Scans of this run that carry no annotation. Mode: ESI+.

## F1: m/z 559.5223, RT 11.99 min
559.5209   100; 367.9040   6; 352.9055   7; 293.1698   5; 265.9745   5; 226.9530   9; 218.9188   9; 158.9642   9; 146.9818   6; 137.0087   5

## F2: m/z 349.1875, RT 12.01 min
349.1895   100; 347.2085   28; 347.1709   24; 336.1579   12; 305.1620   28; 291.2375   22; 282.0727   31; 267.0531   22; 174.9550   19

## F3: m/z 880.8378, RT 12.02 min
608.8884   64; 540.8959   64; 474.9471   60; 472.9055   67; 406.9559   41; 362.9262   54; 336.9285   100; 294.9425   51; 226.9547   80; 217.1046   48

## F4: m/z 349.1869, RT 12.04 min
349.1901   100; 347.2492   13; 290.1822   18; 260.1001   13; 235.0962   12

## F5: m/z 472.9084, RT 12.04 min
471.3983   39; 471.3363   39; 387.8727   39; 270.9832   38; 200.9610   45; 158.9670   95; 136.0182   53; 135.0030   100; 132.9922   42; 129.9868   34

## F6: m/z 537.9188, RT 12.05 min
486.7704   48; 480.8214   44; 330.8878   44; 299.3128   47; 281.3011   48; 200.9536   100; 197.9745   76; 158.9636   65; 131.9935   50; 129.9876   82

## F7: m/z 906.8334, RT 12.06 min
566.8914   36; 498.9093   78; 452.3026   17; 430.9196   100; 369.2031   16; 362.9301   73; 294.9418   21; 226.9534   89; 216.9228   18; 158.9667   17

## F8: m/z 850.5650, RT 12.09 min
783.5760   66; 782.5748   100; 723.4945   30; 498.9156   21; 474.9525   17; 226.9555   94; 200.9580   17; 184.0764   27; 146.9907   17; 136.1180   20

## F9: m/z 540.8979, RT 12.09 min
539.3510   28; 538.3577   22; 301.1598   28; 270.9778   45; 243.2894   22; 226.9548   34; 201.9551   24; 200.9547   100; 158.9629   37; 129.9891   22

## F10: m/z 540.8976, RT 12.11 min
538.5040   33; 271.0946   15; 270.9774   31; 200.9566   100; 197.9743   18; 158.9659   27; 136.0066   16; 135.0020   46; 132.9900   22; 129.9892   33

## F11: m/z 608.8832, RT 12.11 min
336.9383   21; 283.3271   21; 282.3204   32; 270.9840   28; 265.9678   49; 249.1509   16; 200.9533   100; 145.9557   15; 135.0031   23; 129.9886   27

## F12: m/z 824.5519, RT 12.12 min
822.5272   41; 820.8333   38; 758.5687   80; 756.5593   100; 707.7946   42; 626.8545   54; 619.0411   49; 430.9192   79; 420.8936   62; 226.9540   91

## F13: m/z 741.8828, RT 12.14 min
472.9089   35; 404.9166   37; 381.2949   38; 362.9282   48; 336.9305   94; 265.9656   100; 226.9542   83; 200.9563   73; 184.0731   61; 158.9678   39

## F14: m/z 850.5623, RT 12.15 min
846.6110   26; 839.9072   24; 793.5806   29; 784.5798   31; 783.5723   52; 782.5764   100; 724.5115   25; 723.5068   37; 226.9528   84; 158.9622   37

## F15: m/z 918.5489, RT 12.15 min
914.8262   24; 783.5782   54; 782.5706   100; 692.1567   25; 610.8093   20; 566.9097   30; 508.9408   22; 481.2405   23; 226.9545   82; 158.9686   31

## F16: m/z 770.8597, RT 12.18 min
768.5662   9; 498.9056   12; 431.9203   10; 430.9168   38; 362.9291   60; 294.9444   33; 226.9540   100; 184.0766   17; 164.0082   15; 120.9749   9

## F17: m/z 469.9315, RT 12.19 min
269.9424   37; 265.9691   34; 200.9568   63; 197.9813   33; 178.0617   35; 165.0564   35; 158.9667   33; 132.9831   35; 132.9647   35; 129.9900   100

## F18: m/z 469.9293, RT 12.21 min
425.4474   32; 401.1740   40; 337.1657   28; 312.8937   30; 265.9673   28; 200.9580   42; 158.9662   29; 129.9886   100; 124.0833   30; 116.0570   34

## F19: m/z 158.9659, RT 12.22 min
146.8829   18; 146.0844   44; 145.0731   100; 134.0939   42; 131.0715   46; 124.0811   24

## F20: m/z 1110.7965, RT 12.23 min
906.8345   72; 899.3381   68; 770.8490   100; 703.8627   60; 566.8965   94; 498.9135   89; 430.9107   96; 362.9243   83; 310.9254   64; 226.9523   61

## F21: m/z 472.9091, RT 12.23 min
471.3559   37; 471.2860   35; 329.2535   34; 271.9856   62; 265.9712   38; 200.9536   56; 163.0681   34; 162.0531   37; 135.0025   100; 129.9913   61

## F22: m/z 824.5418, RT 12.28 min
757.5645   32; 756.5626   71; 697.4830   41; 417.9319   26; 325.9755   28; 265.9680   27; 226.9528   100; 184.0817   26; 158.9636   39; 148.0551   28

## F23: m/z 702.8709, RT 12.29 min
430.9190   12; 362.9303   31; 361.0650   5; 345.1423   5; 294.9394   22; 228.9554   8; 227.9576   10; 226.9542   100; 158.9673   13; 145.9654   5

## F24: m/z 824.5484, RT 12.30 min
757.5606   100; 756.5543   88; 553.9052   46; 510.8417   39; 498.9023   70; 420.8937   60; 362.9262   61; 273.1366   37; 226.9500   86; 135.0057   38

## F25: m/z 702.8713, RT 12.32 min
499.0045   4; 498.9050   3; 430.9164   11; 363.9390   9; 362.9320   24; 294.9449   7; 227.9558   5; 226.9532   100; 226.8844   3; 158.9666   5

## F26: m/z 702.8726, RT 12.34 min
431.9166   8; 430.9185   19; 362.9302   52; 298.9741   5; 294.9415   9; 265.9647   8; 228.9540   5; 227.9560   7; 226.9537   100; 158.9646   17

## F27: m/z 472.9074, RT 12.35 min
471.3359   30; 265.9777   30; 237.9703   29; 200.9545   53; 200.0590   29; 150.1328   34; 137.0996   45; 135.0032   100; 132.9946   32; 129.9908   60

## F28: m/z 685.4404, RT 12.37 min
685.4442   100; 472.9292   23; 394.8808   20; 336.9392   28; 329.2571   21; 283.1165   21; 226.9537   77; 207.1439   23; 158.9654   33; 150.1254   28

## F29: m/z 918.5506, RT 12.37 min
850.5602   26; 783.5681   27; 782.5771   100; 514.9748   21; 446.9053   26; 434.8956   22; 430.9239   24; 265.9680   28; 226.9532   62; 158.9633   55

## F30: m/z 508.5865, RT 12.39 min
508.5858   100; 372.2993   10; 371.1731   17; 362.8521   8; 283.3175   7; 270.3251   8; 254.2850   10; 191.1031   9; 135.0011   9; 129.9845   9

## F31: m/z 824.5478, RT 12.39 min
756.5562   63; 697.4683   33; 610.9158   36; 488.9023   35; 486.8977   35; 417.9319   38; 368.8857   51; 362.9305   47; 350.9441   49; 226.9542   100

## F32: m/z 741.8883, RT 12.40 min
498.9025   69; 472.8968   39; 469.9380   79; 430.9200   91; 404.9221   81; 401.9447   100; 362.9313   56; 265.9606   36; 200.9548   56; 158.9695   36

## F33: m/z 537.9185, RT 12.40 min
535.3189   58; 492.5659   44; 266.9913   36; 265.9697   56; 261.1186   39; 226.9482   94; 200.9525   100; 197.9722   38; 158.9615   56; 129.9901   77

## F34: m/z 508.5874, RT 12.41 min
508.5906   100; 505.3463   10; 371.1763   10; 362.9469   12; 337.9372   11; 270.3120   21; 268.2937   12; 176.0385   13; 162.9411   14; 155.0717   10

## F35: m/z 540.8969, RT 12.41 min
471.2716   17; 282.2833   17; 265.9673   23; 254.2836   25; 240.2753   14; 202.9937   15; 200.9549   100; 186.9224   14; 158.9668   28; 135.0044   79

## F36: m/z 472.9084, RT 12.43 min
470.3403   33; 368.1713   35; 268.8873   28; 265.9550   29; 226.9523   37; 200.9552   100; 184.8899   29; 172.1287   38; 158.9650   96; 135.0024   52

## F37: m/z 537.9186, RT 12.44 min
299.3115   25; 270.0209   27; 268.9852   28; 265.9647   36; 221.9711   24; 200.9542   100; 158.9640   59; 129.9895   44; 123.0404   25; 90.9767   29

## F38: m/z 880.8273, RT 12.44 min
608.8817   35; 540.9008   32; 472.9037   33; 469.9377   26; 430.9215   35; 406.9572   33; 404.9262   31; 401.9426   35; 226.9550   100; 158.9686   32

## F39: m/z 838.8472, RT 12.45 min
783.5880   15; 783.5490   13; 634.8732   17; 566.8878   20; 498.9015   19; 431.9217   20; 430.9198   100; 362.9305   64; 342.9717   12; 226.9547   91

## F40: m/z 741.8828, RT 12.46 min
430.9482   28; 404.9201   41; 362.9345   50; 337.2790   25; 336.9343   76; 332.0001   24; 265.9658   100; 226.9521   84; 200.9562   85; 146.9871   26

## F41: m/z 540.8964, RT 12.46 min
539.2678   16; 281.1276   16; 270.2892   14; 265.9745   17; 226.9583   41; 202.9859   13; 200.9555   100; 158.9637   33; 135.0033   24; 129.9874   27

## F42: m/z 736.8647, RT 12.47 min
734.5729   100; 678.3616   20; 464.9263   24; 446.9012   22; 430.9146   20; 362.9269   27; 266.9653   20; 226.9560   64; 184.0721   58; 90.9786   22

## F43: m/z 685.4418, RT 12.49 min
685.4453   100; 653.8568   24; 649.9188   19; 624.8381   19; 558.8483   21; 511.3836   18; 494.9583   20; 434.8950   18; 362.9340   18; 226.9504   28

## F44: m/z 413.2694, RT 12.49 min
383.1212   33; 355.1372   30; 340.2607   33; 226.9564   32; 191.0178   37; 190.0234   42; 164.1500   47; 162.9462   37; 150.1295   100; 142.9610   39

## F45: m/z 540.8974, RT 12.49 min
538.6080   24; 375.9293   21; 337.1548   22; 272.0457   24; 226.9509   56; 201.9645   33; 200.9543   100; 135.0025   40; 130.9916   22; 129.9893   25

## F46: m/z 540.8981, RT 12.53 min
302.2280   14; 228.9594   12; 227.9559   13; 226.9530   18; 220.1040   13; 200.9550   100; 198.9830   14; 175.0339   15; 158.9637   20; 135.0066   23

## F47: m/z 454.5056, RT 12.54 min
454.5056   100; 452.2307   15; 322.9964   15; 282.3274   16; 243.1808   21; 230.2543   16; 226.9504   16; 226.2599   41; 202.2150   15; 164.9389   14

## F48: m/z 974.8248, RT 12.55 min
634.8815   51; 631.6275   38; 630.6221   38; 566.8865   100; 498.9035   41; 430.9236   55; 362.9332   87; 336.9319   30; 264.2701   45; 226.9543   78

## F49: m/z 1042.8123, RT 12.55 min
812.4844   27; 771.8663   34; 770.8590   35; 638.8500   32; 634.8788   52; 566.8918   85; 430.9181   67; 362.9303   68; 226.9541   100; 145.9606   33

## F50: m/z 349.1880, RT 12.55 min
349.1873   100; 303.1802   23; 294.2203   28; 251.1781   25; 251.1308   29; 174.1320   26; 163.0580   39; 142.9539   26

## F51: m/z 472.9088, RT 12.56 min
471.3290   57; 403.2815   30; 330.8987   34; 226.9540   30; 200.9550   100; 158.9636   71; 156.9846   37; 136.1087   40; 135.0049   69; 129.9913   28

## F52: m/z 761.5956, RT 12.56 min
761.6002   9; 759.5294   7; 757.5722   7; 709.8823   6; 501.4661   6; 430.9151   6; 259.9300   7; 226.9541   18; 185.0812   7; 184.0748   100

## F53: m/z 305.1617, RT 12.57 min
305.1573   100; 290.1788   22; 260.1450   16; 213.2463   18; 212.2365   16; 160.1133   17; 91.0517   23

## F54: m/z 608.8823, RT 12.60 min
520.5719   18; 362.9355   19; 283.3212   31; 282.3191   45; 270.9789   23; 265.9620   42; 226.9515   71; 200.9535   100; 158.9622   21; 135.0051   26

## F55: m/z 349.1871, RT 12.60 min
349.1886   100; 265.1442   15; 242.0586   13; 217.1086   16

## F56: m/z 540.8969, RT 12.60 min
475.3386   22; 368.8360   20; 334.1394   26; 226.9568   45; 200.9536   100; 197.9751   25; 180.1071   23; 158.9656   34; 135.0057   60; 129.9868   20

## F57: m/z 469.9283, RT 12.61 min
468.4000   44; 467.8101   47; 467.5105   65; 467.4142   40; 333.2051   52; 226.9582   46; 200.9530   48; 198.9795   46; 162.0531   47; 129.9896   100

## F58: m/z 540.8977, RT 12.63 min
328.1963   25; 277.2171   33; 265.9615   37; 230.9295   35; 200.9541   100; 181.0806   24; 158.9661   36; 150.1279   30; 135.0058   35; 129.9876   47

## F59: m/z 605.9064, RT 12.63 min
520.5973   16; 407.8907   16; 337.0378   15; 336.9297   32; 282.3214   37; 265.9663   46; 226.9540   34; 200.9554   100; 158.9660   22; 129.9890   17

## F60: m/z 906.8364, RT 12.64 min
634.8838   14; 631.8722   11; 567.8970   14; 566.8943   37; 498.9074   25; 430.9173   100; 362.9328   42; 294.9362   13; 226.9543   39; 158.9670   15

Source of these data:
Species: Homo sapiens
MS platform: maXis
Extract: ethyl acetate then methanol
Clinical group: cystic fibrosis
Method: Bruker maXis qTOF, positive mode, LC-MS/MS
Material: sputum
Dataset: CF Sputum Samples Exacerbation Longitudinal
